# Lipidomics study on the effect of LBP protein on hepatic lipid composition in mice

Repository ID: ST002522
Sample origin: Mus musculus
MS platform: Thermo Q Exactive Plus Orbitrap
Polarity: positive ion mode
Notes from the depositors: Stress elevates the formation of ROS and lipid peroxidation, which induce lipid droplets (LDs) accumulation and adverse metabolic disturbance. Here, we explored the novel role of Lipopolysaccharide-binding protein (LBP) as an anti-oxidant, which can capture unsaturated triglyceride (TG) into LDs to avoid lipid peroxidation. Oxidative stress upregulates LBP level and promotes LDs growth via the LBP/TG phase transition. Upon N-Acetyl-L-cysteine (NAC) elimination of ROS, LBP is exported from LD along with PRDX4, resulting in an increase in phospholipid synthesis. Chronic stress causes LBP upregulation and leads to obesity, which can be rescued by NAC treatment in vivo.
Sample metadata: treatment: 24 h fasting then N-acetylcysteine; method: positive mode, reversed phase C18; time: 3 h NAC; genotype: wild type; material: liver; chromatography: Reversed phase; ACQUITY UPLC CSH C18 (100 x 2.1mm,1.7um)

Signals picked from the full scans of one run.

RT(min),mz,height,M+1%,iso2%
14.54,882.7319,3.6e6,74,-
14.54,507.3457,3.6e6,38,-
14.54,331.1894,3.5e6,-,-
14.54,699.5332,3.4e6,-,-
14.54,763.5995,3.2e6,54,-
14.54,575.4078,3.1e6,-,-
14.54,259.2413,3.0e6,-,-
14.54,739.5638,2.8e6,48,-
14.54,251.1273,2.7e6,-,-
14.54,896.7459,2.7e6,75,-
14.54,395.3662,2.5e6,-,-
14.54,481.3301,2.5e6,-,-
14.54,617.4552,2.5e6,-,-
14.54,563.4080,2.4e6,-,-
14.54,477.4440,2.4e6,-,-
14.54,781.6130,2.4e6,49,-
14.54,263.1271,2.1e6,-,-
14.54,319.1894,2.0e6,-,-
14.54,685.5186,2.0e6,-,-
14.54,631.4715,2.0e6,40,-
14.54,495.3459,2.0e6,-,-
14.54,823.6574,1.9e6,-,-
14.54,427.2834,1.9e6,-,-
14.54,589.4245,1.8e6,-,-
14.54,273.2569,1.8e6,-,-
14.54,549.3926,1.8e6,-,-
14.54,727.5646,1.8e6,-,-
14.54,285.2571,1.6e6,-,-
14.54,521.3615,1.6e6,-,-
14.54,245.2259,1.6e6,-,-
14.54,409.3820,1.6e6,-,-
14.54,341.3192,1.5e6,-,-
14.54,453.2986,1.5e6,-,-
14.54,217.1946,1.5e6,-,-
14.54,463.4286,1.5e6,-,-
14.54,313.2881,1.5e6,-,-
14.54,204.3993,1.4e6,-,-
14.54,210.1683,1.4e6,-,-
14.54,210.4193,1.2e6,-,-
14.54,271.2413,1.2e6,-,-
14.54,345.2048,1.0e6,-,-
14.54,888.7046,9.6e5,-,-
14.54,359.2207,9.3e5,-,-
14.54,385.2366,8.8e5,-,-
14.54,1589.0165,8.5e5,-,-
14.55,301.2272,4.5e6,-,-
14.55,777.6169,4.4e6,43,-
14.55,387.2518,3.6e6,20,-
14.55,599.5543,3.0e6,-,-
14.55,1612.2248,2.6e6,139,52
14.55,813.0804,2.5e6,50,-
14.55,439.2831,2.2e6,-,-
14.55,545.5067,2.2e6,-,-
14.55,413.2677,1.9e6,-,-
14.55,381.3504,1.6e6,-,-
14.55,465.4448,1.6e6,-,-
14.55,546.5092,1.4e6,-,-
14.55,231.2101,1.3e6,-,-
14.55,231.1010,1.2e6,-,-
14.55,339.3036,1.2e6,-,-
14.55,836.5436,1.1e6,-,-
14.55,826.6668,9.6e5,-,-
14.55,210.1736,7.9e5,-,-
14.55,210.4244,6.6e5,-,-
14.57,327.3035,3.2e6,-,-
14.57,219.1010,8.0e5,-,-
14.61,1040.7706,1.2e6,-,-
14.64,1438.9711,2.0e6,-,-
14.64,941.7409,2.0e6,-,-
14.64,1539.0032,1.7e6,92,-
14.64,1462.9714,1.2e6,53,-
14.66,1464.9875,8.7e6,94,-
14.66,652.6597,5.4e6,47,12
14.66,1488.9875,4.0e6,85,-
14.66,1447.9602,2.4e6,77,34
14.66,597.4870,2.0e6,45,-
14.66,990.7530,1.4e6,77,-
14.66,736.6445,4.4e5,-,-
14.66,1512.9866,4.3e5,-,-
14.68,1469.9375,8.2e5,-,-
14.68,622.6489,6.0e5,-,-
14.70,564.6064,6.3e5,-,-
14.73,762.6592,2.4e6,50,17
14.73,914.7209,1.6e6,60,-
14.73,1471.9555,1.1e6,85,-
14.73,696.6855,5.3e5,-,-
14.75,1054.2959,8.2e6,98,94
14.75,1082.3185,9.1e5,91,79
14.75,893.7385,8.1e5,-,-
14.75,1470.9455,6.8e5,-,-
14.75,1034.8125,5.3e5,77,-
14.75,1051.8406,3.9e5,-,-
14.75,944.8221,3.5e5,79,-
14.77,1519.9536,7.2e6,95,52
14.77,646.6489,3.8e6,48,-
14.77,864.7060,3.8e6,63,-
14.77,788.6746,2.5e6,56,-
14.77,1545.0424,1.2e6,-,-
14.77,378.7448,9.1e5,48,-
14.77,378.9955,8.4e5,-,-
14.77,765.7793,7.0e5,-,-
14.77,1516.2335,6.0e5,-,-
14.77,686.6415,5.8e5,-,-
14.77,888.7057,5.3e5,53,-
14.77,1535.9282,5.2e5,80,52
14.77,378.7603,4.4e5,48,-
14.77,379.0110,4.0e5,-,-
14.77,1599.0963,3.8e5,129,49
14.79,794.6433,5.4e6,-,-
14.79,815.6975,2.1e6,-,-
14.79,874.7243,1.8e6,56,-
14.79,838.6906,1.5e6,-,-
14.79,708.6963,8.8e5,-,-
14.79,750.6595,7.6e5,57,-
14.79,1514.7743,4.3e5,-,-
14.79,778.6890,3.7e5,-,-
14.82,1541.9251,6.3e5,72,-
14.82,776.6747,6.2e5,55,-
14.84,724.6431,3.5e5,-,-
14.86,828.6844,8.2e6,60,17
14.86,900.7398,3.5e6,64,16
14.86,1565.0183,3.4e6,94,54
14.86,696.6498,7.0e5,51,-
14.86,522.5595,6.7e5,-,-
14.86,941.7970,4.5e5,-,-
14.86,972.8559,3.9e5,51,-
14.88,994.7838,2.8e6,69,-
14.88,722.6650,1.4e6,46,-
14.88,971.7090,6.9e5,78,-
14.88,1050.8484,4.2e5,-,-
14.91,1541.0182,8.1e6,91,52
14.91,1016.7692,2.9e6,73,29
14.91,1523.9888,1.8e6,92,47
14.91,680.4795,8.3e5,-,-
14.91,802.6900,8.2e5,61,-
14.91,1545.9635,7.2e5,108,-
14.91,942.8071,7.0e5,55,-
14.91,670.6340,6.9e5,-,-
14.91,690.7844,5.7e5,-,-
14.91,675.5896,4.1e5,-,-
14.93,1044.7976,1.0e6,70,-
14.93,578.6223,8.3e5,43,-
14.93,845.6605,4.4e5,69,-
14.95,794.6434,2.1e6,-,-
14.95,910.7435,7.9e5,67,-
14.95,369.3508,6.1e5,-,-
14.95,871.6775,4.3e5,-,-
14.95,1419.9243,4.2e5,70,-
14.97,890.7216,4.8e6,62,-
14.97,1414.9728,3.5e6,85,38
14.97,623.5029,3.2e6,48,-
14.97,1495.9530,1.2e6,110,-
14.97,1180.9106,9.9e5,-,-
14.97,1397.9449,9.5e5,86,47
14.97,547.4712,7.1e5,48,-
14.97,921.6924,6.4e5,75,-
14.97,991.7562,5.1e5,-,-
14.97,1591.0361,5.0e5,73,63
14.97,793.5560,4.7e5,-,-
14.97,836.7320,4.3e5,51,-
14.97,939.7798,4.0e5,-,-
14.97,936.8021,3.8e5,-,-
14.97,953.8328,3.6e5,-,-
15.00,1058.8351,2.0e6,81,47
15.00,1032.8192,1.5e6,73,-
15.00,605.5496,8.9e5,-,-
15.00,577.5174,8.3e5,54,-
15.00,339.2886,6.6e5,24,-
15.00,986.8165,6.1e5,78,-
15.00,1001.8363,4.6e5,-,-
15.00,957.7643,3.6e5,-,-
15.02,573.4863,5.5e6,43,-
15.02,1423.9609,5.3e6,98,48
15.02,1445.9410,2.7e6,88,-
15.02,1568.0352,8.3e5,-,-
15.02,993.8332,5.9e5,45,-
15.02,1086.8643,4.7e5,-,-
15.02,863.7498,3.8e5,-,-
15.04,864.7060,4.0e6,71,-
15.04,854.7214,2.5e6,63,-
15.04,814.6924,2.4e6,-,-
15.04,712.6445,1.2e6,47,-
15.04,783.5712,9.9e5,-,-
15.04,882.7535,6.4e5,-,-
15.06,666.6757,1.3e6,-,-
15.06,1551.0959,1.2e6,94,-
15.06,636.6644,1.1e6,-,-
15.06,1509.0411,7.6e5,74,-
15.06,362.4890,6.5e5,48,-
15.06,837.6159,3.6e5,-,-
15.09,1497.0397,4.9e6,27,-
15.09,738.6592,3.1e6,62,18
15.09,366.7448,2.6e6,43,-
15.09,366.9955,2.4e6,-,-
15.09,1466.7835,1.6e6,74,-
15.09,617.5131,1.5e6,49,-
15.09,337.2726,1.4e6,35,-
15.09,366.7598,1.2e6,-,-
15.09,367.0106,1.0e6,-,-
15.09,1487.9283,1.0e6,82,50
